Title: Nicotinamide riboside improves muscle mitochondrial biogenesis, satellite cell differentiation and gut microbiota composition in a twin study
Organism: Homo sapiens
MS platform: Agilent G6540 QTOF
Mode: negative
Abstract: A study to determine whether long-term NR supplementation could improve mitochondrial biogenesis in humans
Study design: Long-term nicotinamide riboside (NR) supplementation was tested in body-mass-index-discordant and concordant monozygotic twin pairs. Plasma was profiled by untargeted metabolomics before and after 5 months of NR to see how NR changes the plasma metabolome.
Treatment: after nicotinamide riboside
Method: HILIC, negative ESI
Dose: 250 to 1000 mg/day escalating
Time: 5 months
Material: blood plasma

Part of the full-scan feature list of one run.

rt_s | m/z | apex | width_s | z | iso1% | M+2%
86 | 430.998 | 1.2e3 | 19 | - | - | -
86 | 386.992 | 1.1e3 | 31 | - | - | -
86 | 640.997 | 1.0e3 | 16 | - | - | -
86 | 713.002 | 1.0e3 | 52 | - | - | -
86 | 113.989 | 8.8e2 | 12 | - | - | -
86 | 228.994 | 8.5e2 | 4 | - | - | -
86 | 238.997 | 8.1e2 | 3 | - | - | -
86 | 783.000 | 8.0e2 | 7 | - | - | -
87 | 535.000 | 1.2e3 | 46 | - | - | -
87 | 468.997 | 1.2e3 | 21 | - | - | -
87 | 354.990 | 1.1e3 | 12 | - | - | -
87 | 436.990 | 1.0e3 | 6 | - | - | -
87 | 306.994 | 9.1e2 | 4 | - | - | -
87 | 673.003 | 8.9e2 | 21 | - | - | -
87 | 597.005 | 8.9e2 | 4 | - | - | -
87 | 714.998 | 8.6e2 | 30 | - | - | -
87 | 831.004 | 8.1e2 | 29 | - | - | -
87 | 689.003 | 8.1e2 | 16 | - | - | -
87 | 556.324 | 1.2e3 | 4 | - | - | -
87 | 187.042 | 1.1e3 | 4 | - | - | -
87 | 679.001 | 9.6e2 | 34 | - | - | -
87 | 643.007 | 9.6e2 | 8 | - | - | -
87 | 671.005 | 9.1e2 | 24 | - | - | -
87 | 665.001 | 8.9e2 | 26 | - | - | -
87 | 659.001 | 8.3e2 | 15 | - | - | -
87 | 653.002 | 8.2e2 | 15 | - | - | -
88 | 341.003 | 1.3e3 | 9 | - | - | -
88 | 392.993 | 1.2e3 | 12 | - | - | -
88 | 508.992 | 1.2e3 | 51 | - | - | -
88 | 528.996 | 1.1e3 | 9 | - | - | -
88 | 364.996 | 1.1e3 | 12 | - | - | -
88 | 474.997 | 1.1e3 | 29 | - | - | -
88 | 683.001 | 1.0e3 | 14 | - | - | -
88 | 637.001 | 1.0e3 | 28 | - | - | -
88 | 304.990 | 1.0e3 | 15 | - | - | -
88 | 661.006 | 9.7e2 | 15 | - | - | -
88 | 580.288 | 9.6e2 | 3 | - | - | -
88 | 761.005 | 9.3e2 | 26 | - | - | -
88 | 644.996 | 8.1e2 | 17 | - | - | -
89 | 360.990 | 1.1e3 | 17 | - | - | -
89 | 256.988 | 1.1e3 | 14 | - | - | -
89 | 434.998 | 1.0e3 | 20 | - | - | -
89 | 613.006 | 1.0e3 | 4 | - | - | -
89 | 645.004 | 9.8e2 | 9 | - | - | -
89 | 587.004 | 9.7e2 | 6 | - | - | -
89 | 743.004 | 9.5e2 | 33 | - | - | -
89 | 342.992 | 9.0e2 | 14 | - | - | -
89 | 224.998 | 8.7e2 | 13 | - | - | -
89 | 747.004 | 8.1e2 | 21 | - | - | -
89 | 478.996 | 1.1e3 | 79 | - | - | -
89 | 516.997 | 1.1e3 | 13 | - | - | -
89 | 625.001 | 1.1e3 | 53 | - | - | -
89 | 769.004 | 1.1e3 | 34 | - | - | -
89 | 274.995 | 1.0e3 | 18 | - | - | -
89 | 666.998 | 1.0e3 | 21 | - | - | -
89 | 807.001 | 8.1e2 | 26 | - | - | -
90 | 590.996 | 1.2e3 | 45 | - | - | -
90 | 585.000 | 1.1e3 | 38 | - | - | -
90 | 230.987 | 1.1e3 | 12 | - | - | -
90 | 569.001 | 1.0e3 | 16 | - | - | -
90 | 224.763 | 9.2e2 | 4 | - | - | -
90 | 555.005 | 9.0e2 | 15 | - | - | -
90 | 618.996 | 8.9e2 | 19 | - | - | -
90 | 370.994 | 1.2e3 | 12 | - | - | -
90 | 396.994 | 1.1e3 | 11 | - | - | -
90 | 484.991 | 1.0e3 | 6 | - | - | -
90 | 600.997 | 1.0e3 | 42 | - | - | -
90 | 606.999 | 9.8e2 | 21 | - | - | -
90 | 78.919 | 9.7e2 | 4 | - | - | -
90 | 476.999 | 9.6e2 | 13 | - | - | -
90 | 629.004 | 9.5e2 | 20 | - | - | -
90 | 518.993 | 9.3e2 | 3 | - | - | -
90 | 442.996 | 9.0e2 | 10 | - | - | -
90 | 312.990 | 8.9e2 | 14 | - | - | -
90 | 80.917 | 8.6e2 | 3 | - | - | -
90 | 723.002 | 8.5e2 | 7 | - | - | -
90 | 705.000 | 8.4e2 | 23 | - | - | -
90 | 674.997 | 8.1e2 | 10 | - | - | -
91 | 524.996 | 1.0e3 | 23 | - | - | -
91 | 465.000 | 1.0e3 | 26 | - | - | -
91 | 428.993 | 1.0e3 | 9 | - | - | -
91 | 639.001 | 9.9e2 | 29 | - | - | -
91 | 651.000 | 9.8e2 | 10 | - | - | -
91 | 322.998 | 9.7e2 | 4 | - | - | -
91 | 617.000 | 9.7e2 | 19 | - | - | -
91 | 472.997 | 9.7e2 | 13 | - | - | -
91 | 751.009 | 9.4e2 | 18 | - | - | -
91 | 612.991 | 9.3e2 | 4 | - | - | -
91 | 680.999 | 9.2e2 | 3 | - | - | -
91 | 527.001 | 9.0e2 | 7 | - | - | -
92 | 416.998 | 1.1e3 | 6 | - | - | -
92 | 462.996 | 1.0e3 | 10 | - | - | -
92 | 548.998 | 1.0e3 | 43 | - | - | -
92 | 222.765 | 9.6e2 | 3 | - | - | -
92 | 799.005 | 9.0e2 | 10 | - | - | -
92 | 460.992 | 8.9e2 | 17 | - | - | -
92 | 863.007 | 8.5e2 | 21 | - | - | -
92 | 685.001 | 1.2e3 | 10 | - | - | -
92 | 418.993 | 1.2e3 | 14 | - | - | -
92 | 464.995 | 1.2e3 | 4 | - | - | -
92 | 635.000 | 1.2e3 | 35 | - | - | -
92 | 583.000 | 1.1e3 | 38 | - | - | -
92 | 342.987 | 1.0e3 | 6 | - | - | -
92 | 432.997 | 1.0e3 | 20 | - | - | -
93 | 482.998 | 1.2e3 | 13 | - | - | -
93 | 453.001 | 1.0e3 | 9 | - | - | -
93 | 316.989 | 9.1e2 | 8 | - | - | -
93 | 492.991 | 8.8e2 | 7 | - | - | -
93 | 280.985 | 8.8e2 | 15 | - | - | -
93 | 292.988 | 1.2e3 | 35 | - | - | -
93 | 426.991 | 1.1e3 | 63 | - | - | -
93 | 422.996 | 1.1e3 | 4 | - | - | -
93 | 406.991 | 1.0e3 | 7 | - | - | -
93 | 307.000 | 1.0e3 | 4 | - | - | -
93 | 506.996 | 1.0e3 | 12 | - | - | -
94 | 578.999 | 1.1e3 | 11 | - | - | -
94 | 354.997 | 9.5e2 | 4 | - | - | -
94 | 691.009 | 9.3e2 | 6 | - | - | -
94 | 192.990 | 8.4e2 | 18 | - | - | -
95 | 448.996 | 9.0e2 | 5 | - | - | -
95 | 298.997 | 9.9e2 | 13 | - | - | -
95 | 568.996 | 9.3e2 | 7 | - | - | -
96 | 322.989 | 1.2e3 | 4 | - | - | -
96 | 244.989 | 1.2e3 | 4 | - | - | -
96 | 294.983 | 1.1e3 | 8 | - | - | -
96 | 560.997 | 1.1e3 | 17 | - | - | -
96 | 506.993 | 1.0e3 | 20 | - | - | -
96 | 236.980 | 8.7e2 | 16 | - | - | -
96 | 697.005 | 8.3e2 | 6 | - | - | -
96 | 558.992 | 8.3e2 | 7 | - | - | -
97 | 528.998 | 1.0e3 | 10 | - | - | -
97 | 250.994 | 9.7e2 | 40 | - | - | -
97 | 291.005 | 9.2e2 | 13 | - | - | -
97 | 673.007 | 9.2e2 | 11 | - | - | -
97 | 378.990 | 8.1e2 | 4 | - | - | -
97 | 354.987 | 1.2e3 | 10 | - | - | -
97 | 440.993 | 9.8e2 | 9 | - | - | -
97 | 485.000 | 9.2e2 | 3 | - | - | -
98 | 398.996 | 1.0e3 | 13 | - | - | -
98 | 336.993 | 9.9e2 | 8 | - | - | -
98 | 731.004 | 9.8e2 | 15 | - | - | -
98 | 316.993 | 9.7e2 | 8 | - | - | -
98 | 542.999 | 9.7e2 | 23 | - | - | -
98 | 487.000 | 9.6e2 | 10 | - | - | -
98 | 262.993 | 9.2e2 | 13 | - | - | -
98 | 523.002 | 9.1e2 | 10 | - | - | -
98 | 759.002 | 8.6e2 | 44 | - | - | -
98 | 701.010 | 8.6e2 | 5 | - | - | -
98 | 314.993 | 1.0e3 | 16 | - | - | -
98 | 468.996 | 8.9e2 | 5 | - | - | -
98 | 733.010 | 8.8e2 | 4 | - | - | -
98 | 494.998 | 8.6e2 | 6 | - | - | -
98 | 627.003 | 8.6e2 | 34 | - | - | -
98 | 659.006 | 8.1e2 | 17 | - | - | -
98 | 801.003 | 8.1e2 | 31 | - | - | -
99 | 420.991 | 1.0e3 | 4 | - | - | -
99 | 518.999 | 9.8e2 | 7 | - | - | -
99 | 456.992 | 9.7e2 | 2 | - | - | -
99 | 564.998 | 9.6e2 | 29 | - | - | -
99 | 773.001 | 8.4e2 | 19 | - | - | -
99 | 781.002 | 8.3e2 | 67 | - | - | -
99 | 342.992 | 8.2e2 | 5 | - | - | -
100 | 302.991 | 1.1e3 | 29 | - | - | -
100 | 424.993 | 9.8e2 | 26 | - | - | -
100 | 296.999 | 8.3e2 | 9 | - | - | -
100 | 442.997 | 8.2e2 | 13 | - | - | -
100 | 657.000 | 8.0e2 | 9 | - | - | -
100 | 382.998 | 1.1e3 | 18 | - | - | -
100 | 322.990 | 1.0e3 | 8 | - | - | -
100 | 286.992 | 8.7e2 | 4 | - | - | -
101 | 503.002 | 1.1e3 | 10 | - | - | -
101 | 404.988 | 1.0e3 | 4 | - | - | -
101 | 378.996 | 9.3e2 | 9 | - | - | -
101 | 563.000 | 9.3e2 | 28 | - | - | -
101 | 396.991 | 9.0e2 | 7 | - | - | -
101 | 716.998 | 8.8e2 | 12 | - | - | -
101 | 304.992 | 8.1e2 | 7 | - | - | -
101 | 436.990 | 1.1e3 | 4 | - | - | -
101 | 422.994 | 1.0e3 | 4 | - | - | -
101 | 648.997 | 9.1e2 | 28 | - | - | -
101 | 821.005 | 8.9e2 | 86 | - | - | -
102 | 528.992 | 1.1e3 | 6 | - | - | -
102 | 542.993 | 1.1e3 | 13 | - | - | -
102 | 340.997 | 1.0e3 | 26 | - | - | -
102 | 428.992 | 1.0e3 | 6 | - | - | -
102 | 338.991 | 9.9e2 | 7 | - | - | -
102 | 372.999 | 9.7e2 | 9 | - | - | -
102 | 556.998 | 9.2e2 | 12 | - | - | -
102 | 643.002 | 8.5e2 | 11 | - | - | -
102 | 651.008 | 8.4e2 | 7 | - | - | -
103 | 344.989 | 1.0e3 | 9 | - | - | -
103 | 578.996 | 9.9e2 | 13 | - | - | -
103 | 520.996 | 9.5e2 | 40 | - | - | -
103 | 448.995 | 9.2e2 | 9 | - | - | -
103 | 574.999 | 8.4e2 | 34 | - | - | -
103 | 446.987 | 8.4e2 | 3 | - | - | -
103 | 414.994 | 8.4e2 | 5 | - | - | -
103 | 567.000 | 1.0e3 | 24 | - | - | -
103 | 396.996 | 9.3e2 | 9 | - | - | -
104 | 362.988 | 1.1e3 | 15 | - | - | -
104 | 632.998 | 1.0e3 | 51 | - | - | -
104 | 392.995 | 1.0e3 | 17 | - | - | -
104 | 456.995 | 9.4e2 | 5 | - | - | -
104 | 366.996 | 9.2e2 | 10 | - | - | -
104 | 538.991 | 9.1e2 | 13 | - | - | -
104 | 588.995 | 8.4e2 | 9 | - | - | -
104 | 472.998 | 1.1e3 | 24 | - | - | -
104 | 403.000 | 9.5e2 | 8 | - | - | -
104 | 484.995 | 9.4e2 | 11 | - | - | -
104 | 544.998 | 9.4e2 | 31 | - | - | -
104 | 398.994 | 9.0e2 | 4 | - | - | -
104 | 342.991 | 8.9e2 | 3 | - | - | -
104 | 727.002 | 8.8e2 | 25 | - | - | -
104 | 519.000 | 8.5e2 | 4 | - | - | -
104 | 290.990 | 8.3e2 | 5 | - | - | -
104 | 849.006 | 8.3e2 | 49 | - | - | -
104 | 685.001 | 8.0e2 | 14 | - | - | -
105 | 502.991 | 9.9e2 | 7 | - | - | -
105 | 516.998 | 9.0e2 | 7 | - | - | -
105 | 536.998 | 8.7e2 | 16 | - | - | -
105 | 399.002 | 8.4e2 | 7 | - | - | -
106 | 744.997 | 9.6e2 | 20 | - | - | -
106 | 668.994 | 9.3e2 | 4 | - | - | -
106 | 646.999 | 8.2e2 | 35 | - | - | -
106 | 352.989 | 8.0e2 | 5 | - | - | -
106 | 767.005 | 9.7e2 | 24 | - | - | -
106 | 683.004 | 8.1e2 | 24 | - | - | -
107 | 514.999 | 1.1e3 | 34 | - | - | -
107 | 510.998 | 1.1e3 | 32 | - | - | -
107 | 296.996 | 9.3e2 | 9 | - | - | -
107 | 380.994 | 9.1e2 | 17 | - | - | -
107 | 629.009 | 9.1e2 | 4 | - | - | -
107 | 687.005 | 8.4e2 | 6 | - | - | -
107 | 364.994 | 8.3e2 | 12 | - | - | -
107 | 564.993 | 8.3e2 | 7 | - | - | -
107 | 474.993 | 8.2e2 | 5 | - | - | -
108 | 344.985 | 1.2e3 | 32 | - | - | -
108 | 391.000 | 1.2e3 | 7 | - | - | -
108 | 505.001 | 1.1e3 | 12 | - | - | -
108 | 587.002 | 1.1e3 | 13 | - | - | -
108 | 522.996 | 9.8e2 | 7 | - | - | -
108 | 480.995 | 9.7e2 | 24 | - | - | -
108 | 558.999 | 9.0e2 | 12 | - | - | -
108 | 787.005 | 8.0e2 | 41 | - | - | -
108 | 595.001 | 1.1e3 | 23 | - | - | -
108 | 410.993 | 1.0e3 | 17 | - | - | -
108 | 336.994 | 9.5e2 | 7 | - | - | -
108 | 428.998 | 8.5e2 | 5 | - | - | -
108 | 426.996 | 8.5e2 | 9 | - | - | -
108 | 561.000 | 8.4e2 | 26 | - | - | -
109 | 612.999 | 1.0e3 | 40 | - | - | -
109 | 334.993 | 9.7e2 | 3 | - | - | -
109 | 310.995 | 9.6e2 | 8 | - | - | -
109 | 354.996 | 9.4e2 | 6 | - | - | -
109 | 657.001 | 9.1e2 | 23 | - | - | -
109 | 851.007 | 9.0e2 | 65 | - | - | -
109 | 701.004 | 8.9e2 | 26 | - | - | -
109 | 388.996 | 1.3e3 | 25 | - | - | -
109 | 547.000 | 1.1e3 | 10 | - | - | -
109 | 256.986 | 1.1e3 | 16 | - | - | -
109 | 368.994 | 1.0e3 | 14 | - | - | -
109 | 795.004 | 8.1e2 | 18 | - | - | -
110 | 499.001 | 1.2e3 | 21 | - | - | -
110 | 368.989 | 1.2e3 | 9 | - | - | -
110 | 520.989 | 1.0e3 | 7 | - | - | -
110 | 593.002 | 9.8e2 | 15 | - | - | -
110 | 532.991 | 9.6e2 | 9 | - | - | -
110 | 684.992 | 9.3e2 | 7 | - | - | -
110 | 507.000 | 9.1e2 | 7 | - | - | -
111 | 432.993 | 1.2e3 | 8 | - | - | -
111 | 259.000 | 1.1e3 | 34 | - | - | -
111 | 390.995 | 1.1e3 | 10 | - | - | -
111 | 516.997 | 1.0e3 | 13 | - | - | -
111 | 677.003 | 9.9e2 | 33 | - | - | -
111 | 614.994 | 9.1e2 | 5 | - | - | -
111 | 524.999 | 8.9e2 | 9 | - | - | -
111 | 651.001 | 8.8e2 | 19 | - | - | -
111 | 538.996 | 8.6e2 | 16 | - | - | -
112 | 326.989 | 1.1e3 | 7 | - | - | -
112 | 404.993 | 9.6e2 | 6 | - | - | -
112 | 322.998 | 9.6e2 | 7 | - | - | -
112 | 779.003 | 8.8e2 | 75 | - | - | -
112 | 226.994 | 1.3e3 | 39 | - | - | -
112 | 386.994 | 1.2e3 | 25 | - | - | -
112 | 697.004 | 1.2e3 | 27 | - | - | -
112 | 436.997 | 1.1e3 | 13 | - | - | -
112 | 580.999 | 1.1e3 | 20 | - | - | -
112 | 484.998 | 9.7e2 | 17 | - | - | -
112 | 617.000 | 9.6e2 | 13 | - | - | -
112 | 681.001 | 9.3e2 | 37 | - | - | -
112 | 438.996 | 8.9e2 | 23 | - | - | -
112 | 819.009 | 8.8e2 | 21 | - | - | -
112 | 366.992 | 8.6e2 | 14 | - | - | -
112 | 524.992 | 8.2e2 | 7 | - | - | -
112 | 664.998 | 8.2e2 | 21 | - | - | -
113 | 454.995 | 1.1e3 | 36 | - | - | -
113 | 568.996 | 1.1e3 | 13 | - | - | -
113 | 466.997 | 1.1e3 | 54 | - | - | -
113 | 686.995 | 9.1e2 | 7 | - | - | -
113 | 692.993 | 8.7e2 | 5 | - | - | -
113 | 446.993 | 8.3e2 | 13 | - | - | -
113 | 789.004 | 8.2e2 | 7 | - | - | -
113 | 733.012 | 8.2e2 | 16 | - | - | -
114 | 603.000 | 1.1e3 | 60 | - | - | -
114 | 716.997 | 1.0e3 | 18 | - | - | -
114 | 434.997 | 9.9e2 | 34 | - | - | -
114 | 659.003 | 8.5e2 | 15 | - | - | -
114 | 514.996 | 1.1e3 | 44 | - | - | -
114 | 600.994 | 1.0e3 | 11 | - | - | -
114 | 378.997 | 9.9e2 | 15 | - | - | -
114 | 420.994 | 9.6e2 | 18 | - | - | -
114 | 444.994 | 9.5e2 | 27 | - | - | -
114 | 447.001 | 9.0e2 | 9 | - | - | -
115 | 306.998 | 9.7e2 | 17 | - | - | -
115 | 334.990 | 9.5e2 | 17 | - | - | -
115 | 288.995 | 9.3e2 | 13 | - | - | -
115 | 360.990 | 8.9e2 | 18 | - | - | -
115 | 742.997 | 8.4e2 | 13 | - | - | -
115 | 839.004 | 8.3e2 | 18 | - | - | -
115 | 775.003 | 8.2e2 | 29 | - | - | -
115 | 496.998 | 1.2e3 | 18 | - | - | -
115 | 476.991 | 9.4e2 | 35 | - | - | -
115 | 695.003 | 8.3e2 | 25 | - | - | -
116 | 482.995 | 1.2e3 | 42 | - | - | -
116 | 604.997 | 1.1e3 | 25 | - | - | -
116 | 428.991 | 8.7e2 | 10 | - | - | -
116 | 644.999 | 8.4e2 | 13 | - | - | -
116 | 526.991 | 8.1e2 | 8 | - | - | -
117 | 490.996 | 1.2e3 | 60 | - | - | -
117 | 460.999 | 1.0e3 | 17 | - | - | -
117 | 493.000 | 1.0e3 | 19 | - | - | -
117 | 751.001 | 9.8e2 | 22 | - | - | -
117 | 587.005 | 9.1e2 | 8 | - | - | -
117 | 402.992 | 8.3e2 | 9 | - | - | -
117 | 734.999 | 1.1e3 | 28 | - | - | -
117 | 396.994 | 1.0e3 | 12 | - | - | -
117 | 588.997 | 1.0e3 | 9 | - | - | -
117 | 320.996 | 8.7e2 | 18 | - | - | -
117 | 619.002 | 8.5e2 | 21 | - | - | -
117 | 812.997 | 8.1e2 | 21 | - | - | -
118 | 533.004 | 9.1e2 | 6 | - | - | -
118 | 795.011 | 8.3e2 | 7 | - | - | -
119 | 300.994 | 1.3e3 | 48 | - | - | -
119 | 508.996 | 1.2e3 | 18 | - | - | -
119 | 555.000 | 1.1e3 | 42 | - | - | -
119 | 394.994 | 9.9e2 | 26 | - | - | -
119 | 470.993 | 9.7e2 | 5 | - | - | -
119 | 705.008 | 9.6e2 | 5 | - | - | -
119 | 448.991 | 9.1e2 | 10 | - | - | -
119 | 699.004 | 9.1e2 | 23 | - | - | -
119 | 370.993 | 8.8e2 | 4 | - | - | -
119 | 661.002 | 8.6e2 | 42 | - | - | -
119 | 464.998 | 1.2e3 | 27 | - | - | -
119 | 694.995 | 9.8e2 | 5 | - | - | -
119 | 552.994 | 9.7e2 | 17 | - | - | -
119 | 569.001 | 9.4e2 | 35 | - | - | -
119 | 671.002 | 9.3e2 | 29 | - | - | -
119 | 263.104 | 9.1e2 | 4 | - | - | -
119 | 687.005 | 8.2e2 | 9 | - | - | -
120 | 630.999 | 1.2e3 | 25 | - | - | -
120 | 312.992 | 1.2e3 | 17 | - | - | -
120 | 316.989 | 1.1e3 | 12 | - | - | -
120 | 392.990 | 1.1e3 | 21 | - | - | -
120 | 250.992 | 1.1e3 | 12 | - | - | -
120 | 302.990 | 1.0e3 | 16 | - | - | -
120 | 354.995 | 9.0e2 | 14 | - | - | -
120 | 486.995 | 8.4e2 | 7 | - | - | -
120 | 666.995 | 8.3e2 | 12 | - | - | -
120 | 314.991 | 1.1e3 | 20 | - | - | -
120 | 262.994 | 1.1e3 | 11 | - | - | -
120 | 368.988 | 1.1e3 | 4 | - | - | -
120 | 542.995 | 1.1e3 | 37 | - | - | -
120 | 729.003 | 9.1e2 | 30 | - | - | -
120 | 404.994 | 8.9e2 | 16 | - | - | -
120 | 668.999 | 8.7e2 | 10 | - | - | -
120 | 410.988 | 8.0e2 | 8 | - | - | -
121 | 181.037 | 1.0e3 | 2 | - | - | -
121 | 596.999 | 1.0e3 | 15 | - | - | -
121 | 702.996 | 8.0e2 | 14 | - | - | -
122 | 422.993 | 1.0e3 | 6 | - | - | -
122 | 488.995 | 9.5e2 | 33 | - | - | -
122 | 536.999 | 1.1e3 | 25 | - | - | -
122 | 379.001 | 1.0e3 | 6 | - | - | -
122 | 532.996 | 1.0e3 | 10 | - | - | -
122 | 424.988 | 9.0e2 | 3 | - | - | -
122 | 714.996 | 8.3e2 | 15 | - | - | -
123 | 324.995 | 1.1e3 | 4 | - | - | -
123 | 450.993 | 1.0e3 | 9 | - | - | -
123 | 506.995 | 1.0e3 | 17 | - | - | -
123 | 667.008 | 8.7e2 | 6 | - | - | -
123 | 696.996 | 8.5e2 | 10 | - | - | -
123 | 789.001 | 8.3e2 | 8 | - | - | -
123 | 675.000 | 1.1e3 | 40 | - | - | -
123 | 606.996 | 9.8e2 | 23 | - | - | -
123 | 663.005 | 9.6e2 | 12 | - | - | -
123 | 510.999 | 9.4e2 | 37 | - | - | -
123 | 428.996 | 8.9e2 | 7 | - | - | -
124 | 274.994 | 1.1e3 | 17 | - | - | -
124 | 570.994 | 9.8e2 | 24 | - | - | -
124 | 727.008 | 9.7e2 | 6 | - | - | -
